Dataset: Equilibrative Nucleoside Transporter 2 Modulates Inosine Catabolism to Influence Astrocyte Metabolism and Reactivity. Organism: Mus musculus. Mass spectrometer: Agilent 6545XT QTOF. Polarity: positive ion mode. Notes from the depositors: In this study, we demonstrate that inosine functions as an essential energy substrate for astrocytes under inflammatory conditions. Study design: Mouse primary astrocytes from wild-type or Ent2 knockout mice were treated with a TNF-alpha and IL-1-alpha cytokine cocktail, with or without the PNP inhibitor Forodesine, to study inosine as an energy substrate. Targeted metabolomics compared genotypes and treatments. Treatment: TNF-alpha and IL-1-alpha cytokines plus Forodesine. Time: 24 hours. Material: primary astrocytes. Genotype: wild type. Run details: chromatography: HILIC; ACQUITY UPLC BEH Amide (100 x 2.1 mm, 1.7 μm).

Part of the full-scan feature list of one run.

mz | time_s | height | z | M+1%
461.033 | 316 | 8.9e2 | - | -
634.113 | 316 | 8.3e2 | - | -
194.033 | 316 | 6.9e2 | - | -
169.086 | 316 | 4.1e2 | - | -
269.944 | 316 | 3.6e2 | - | -
127.075 | 316 | 3.6e2 | - | -
402.097 | 316 | 3.3e2 | - | -
483.016 | 316 | 2.6e2 | - | -
87.055 | 317 | 4.9e2 | - | -
155.070 | 317 | 3.8e2 | - | -
170.033 | 317 | 3.6e2 | - | -
291.926 | 317 | 3.3e2 | - | -
548.107 | 317 | 7.9e2 | - | -
564.082 | 317 | 7.6e2 | - | -
253.970 | 317 | 5.7e2 | - | -
298.096 | 317 | 5.1e2 | - | -
102.055 | 317 | 4.1e2 | - | -
275.952 | 317 | 3.7e2 | - | -
212.851 | 317 | 2.8e2 | - | -
143.154 | 318 | 4.0e2 | - | -
111.080 | 318 | 5.9e2 | - | -
116.107 | 319 | 1.2e3 | - | -
144.927 | 319 | 6.5e2 | - | -
429.240 | 319 | 4.2e2 | - | -
128.126 | 319 | 4.0e2 | - | -
288.290 | 319 | 3.1e2 | - | -
176.875 | 319 | 8.7e2 | - | -
107.086 | 319 | 3.4e2 | - | -
447.066 | 320 | 9.1e2 | - | -
346.040 | 320 | 5.3e2 | - | -
112.051 | 320 | 8.9e2 | - | -
282.100 | 320 | 4.4e2 | - | -
142.142 | 320 | 3.6e2 | - | -
97.028 | 321 | 1.1e3 | - | -
324.059 | 321 | 8.7e2 | - | -
719.080 | 321 | 4.9e2 | - | -
357.123 | 321 | 4.9e2 | - | -
359.123 | 321 | 4.6e2 | - | -
110.035 | 321 | 4.3e2 | - | -
424.965 | 321 | 1.1e3 | - | -
697.099 | 321 | 1.0e3 | - | -
393.017 | 321 | 7.8e2 | - | -
446.947 | 321 | 7.0e2 | - | -
430.972 | 321 | 6.5e2 | - | -
116.071 | 321 | 6.2e2 | - | -
735.055 | 321 | 4.6e2 | - | -
468.928 | 321 | 4.4e2 | - | -
156.077 | 321 | 3.4e2 | - | -
183.102 | 322 | 3.0e2 | - | -
138.066 | 322 | 7.5e2 | - | -
101.060 | 322 | 4.1e2 | - | -
124.086 | 323 | 4.4e2 | - | -
100.076 | 323 | 4.0e2 | - | -
102.056 | 323 | 2.9e2 | - | -
153.091 | 323 | 3.3e2 | - | -
91.054 | 323 | 5.6e2 | - | -
139.051 | 323 | 5.0e2 | - | -
115.076 | 323 | 3.9e2 | - | -
79.054 | 324 | 4.2e2 | - | -
182.081 | 324 | 4.2e2 | - | -
278.880 | 324 | 6.1e2 | - | -
109.064 | 324 | 3.7e2 | - | -
123.055 | 324 | 3.4e2 | - | -
174.896 | 325 | 9.5e2 | - | -
294.854 | 325 | 6.7e2 | - | -
250.987 | 325 | 4.0e2 | - | -
425.362 | 325 | 3.9e2 | - | -
391.284 | 325 | 3.1e2 | - | -
158.922 | 325 | 7.8e2 | - | -
280.963 | 326 | 7.2e2 | - | -
400.899 | 326 | 6.4e2 | - | -
256.899 | 326 | 4.3e2 | - | -
540.832 | 326 | 3.5e2 | - | -
340.902 | 326 | 2.6e2 | - | -
416.859 | 327 | 7.1e2 | - | -
454.815 | 327 | 4.1e2 | - | -
356.075 | 328 | 3.3e2 | - | -
450.018 | 328 | 8.6e2 | - | -
465.991 | 329 | 9.8e2 | - | -
278.880 | 330 | 3.2e2 | - | -
324.059 | 331 | 5.5e2 | - | -
120.965 | 332 | 4.8e2 | - | -
195.138 | 332 | 2.4e2 | - | -
283.045 | 333 | 5.3e2 | - | -
201.963 | 333 | 1.1e3 | - | -
179.981 | 333 | 9.8e2 | - | -
305.027 | 333 | 7.8e2 | - | -
217.939 | 333 | 5.6e2 | - | -
101.060 | 334 | 4.1e2 | - | -
123.055 | 334 | 4.0e2 | - | -
149.024 | 334 | 9.6e2 | - | -
185.990 | 334 | 4.5e2 | - | -
299.940 | 334 | 4.2e2 | - | -
182.082 | 335 | 4.7e2 | - | -
223.977 | 336 | 1.1e3 | - | -
109.064 | 336 | 4.8e2 | - | -
112.076 | 336 | 3.6e2 | - | -
139.095 | 336 | 2.6e2 | - | -
85.065 | 337 | 2.9e2 | - | -
84.045 | 337 | 7.2e2 | - | -
